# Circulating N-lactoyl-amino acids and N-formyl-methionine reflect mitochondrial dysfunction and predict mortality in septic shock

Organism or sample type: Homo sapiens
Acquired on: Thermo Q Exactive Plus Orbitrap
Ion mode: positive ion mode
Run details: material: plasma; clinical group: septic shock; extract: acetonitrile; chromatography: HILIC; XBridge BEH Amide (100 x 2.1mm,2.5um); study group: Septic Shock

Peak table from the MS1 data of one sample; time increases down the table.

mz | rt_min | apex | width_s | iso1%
837.889 | 4.30 | 3.6e5 | 7 | -
90.055 | 4.30 | 3.6e5 | 6 | -
891.945 | 4.30 | 3.3e5 | 8 | -
266.106 | 4.30 | 3.3e5 | 7 | -
659.804 | 4.30 | 3.1e5 | 8 | -
759.850 | 4.30 | 3.1e5 | 10 | -
195.032 | 4.30 | 2.9e5 | 5 | -
531.895 | 4.30 | 2.9e5 | 8 | -
301.118 | 4.30 | 2.5e5 | 6 | -
419.166 | 4.30 | 2.3e5 | 9 | -
423.796 | 4.30 | 2.1e5 | 6 | -
782.784 | 4.30 | 2.1e5 | 8 | -
890.916 | 4.30 | 2.1e5 | 7 | -
203.091 | 4.30 | 1.9e5 | 5 | -
640.369 | 4.30 | 1.9e5 | 5 | -
370.149 | 4.30 | 1.8e5 | 3 | -
386.947 | 4.30 | 1.6e5 | 12 | -
288.127 | 4.30 | 1.6e5 | 5 | -
253.143 | 4.30 | 1.5e5 | 7 | -
271.154 | 4.30 | 1.4e5 | 9 | -
245.077 | 4.31 | 2.0e6 | 6 | 11
198.719 | 4.31 | 5.6e5 | 9 | -
815.814 | 4.31 | 5.6e5 | 8 | -
209.056 | 4.31 | 5.3e5 | 6 | -
372.104 | 4.31 | 4.1e5 | 7 | -
369.129 | 4.31 | 2.7e5 | 6 | -
479.202 | 4.31 | 2.6e5 | 12 | -
285.936 | 4.31 | 2.5e5 | 8 | -
194.462 | 4.31 | 2.5e5 | 8 | -
541.876 | 4.31 | 2.3e5 | 8 | -
237.112 | 4.31 | 2.3e5 | 5 | -
331.941 | 4.31 | 2.3e5 | 10 | -
103.050 | 4.31 | 1.5e5 | 5 | -
655.296 | 4.31 | 1.5e5 | 12 | -
198.970 | 4.31 | 1.3e5 | 7 | -
255.134 | 4.33 | 2.1e6 | 6 | -
156.048 | 4.33 | 1.4e6 | 6 | -
257.132 | 4.33 | 1.3e6 | 6 | -
108.044 | 4.33 | 1.1e6 | 6 | -
200.092 | 4.33 | 1.1e6 | 8 | -
109.052 | 4.33 | 9.3e5 | 3 | -
306.137 | 4.33 | 9.0e5 | 8 | 20
270.155 | 4.33 | 7.3e5 | 5 | -
255.123 | 4.33 | 6.2e5 | 6 | -
253.128 | 4.33 | 5.8e5 | 6 | -
443.105 | 4.33 | 5.5e5 | 8 | -
212.074 | 4.33 | 2.7e5 | 8 | -
203.102 | 4.33 | 2.4e5 | 7 | -
372.048 | 4.33 | 2.2e5 | 5 | -
155.045 | 4.33 | 2.2e5 | 7 | -
380.191 | 4.33 | 1.9e5 | 12 | -
295.920 | 4.33 | 1.8e5 | 6 | -
422.812 | 4.33 | 1.5e5 | 8 | -
143.081 | 4.35 | 1.8e6 | 12 | 8
478.112 | 4.35 | 1.5e6 | 8 | 23
412.046 | 4.35 | 9.6e5 | 5 | -
342.176 | 4.35 | 8.8e5 | 8 | -
502.243 | 4.35 | 6.8e5 | 6 | 30
618.384 | 4.35 | 4.9e5 | 7 | 40
263.139 | 4.35 | 4.9e5 | 5 | -
347.131 | 4.35 | 4.8e5 | 7 | -
484.217 | 4.35 | 4.6e5 | 6 | -
227.103 | 4.35 | 3.5e5 | 7 | -
546.254 | 4.35 | 2.9e5 | 5 | -
502.192 | 4.35 | 2.9e5 | 7 | -
259.129 | 4.35 | 2.9e5 | 8 | -
144.102 | 4.35 | 2.8e5 | 14 | -
481.258 | 4.35 | 2.6e5 | 8 | -
267.059 | 4.35 | 2.4e5 | 7 | -
149.117 | 4.35 | 2.3e5 | 5 | -
488.171 | 4.35 | 2.1e5 | 6 | -
162.022 | 4.35 | 1.9e5 | 7 | -
337.142 | 4.35 | 1.8e5 | 16 | -
97.076 | 4.35 | 1.7e5 | 7 | -
250.111 | 4.35 | 1.5e5 | 5 | -
203.116 | 4.35 | 1.5e5 | 12 | -
314.123 | 4.37 | 7.7e5 | 5 | -
266.046 | 4.37 | 7.5e5 | 3 | -
558.163 | 4.37 | 7.4e5 | 7 | -
208.118 | 4.37 | 6.2e5 | 6 | -
186.087 | 4.37 | 6.1e5 | 5 | -
163.063 | 4.37 | 5.9e5 | 5 | -
107.073 | 4.37 | 4.3e5 | 5 | -
441.150 | 4.37 | 4.2e5 | 6 | -
273.090 | 4.37 | 4.1e5 | 5 | -
159.076 | 4.37 | 3.9e5 | 5 | -
242.100 | 4.37 | 3.5e5 | 3 | -
233.113 | 4.37 | 3.0e5 | 5 | -
174.112 | 4.37 | 2.9e5 | 13 | -
224.103 | 4.37 | 2.6e5 | 5 | -
122.060 | 4.37 | 2.4e5 | 7 | -
164.038 | 4.37 | 2.3e5 | 10 | -
329.211 | 4.37 | 2.2e5 | 6 | -
94.062 | 4.37 | 2.2e5 | 9 | -
106.065 | 4.37 | 2.0e5 | 6 | -
508.182 | 4.37 | 2.0e5 | 5 | -
238.107 | 4.37 | 1.9e5 | 7 | -
574.137 | 4.37 | 1.9e5 | 5 | -
168.077 | 4.37 | 1.8e5 | 7 | -
332.134 | 4.37 | 1.5e5 | 7 | -
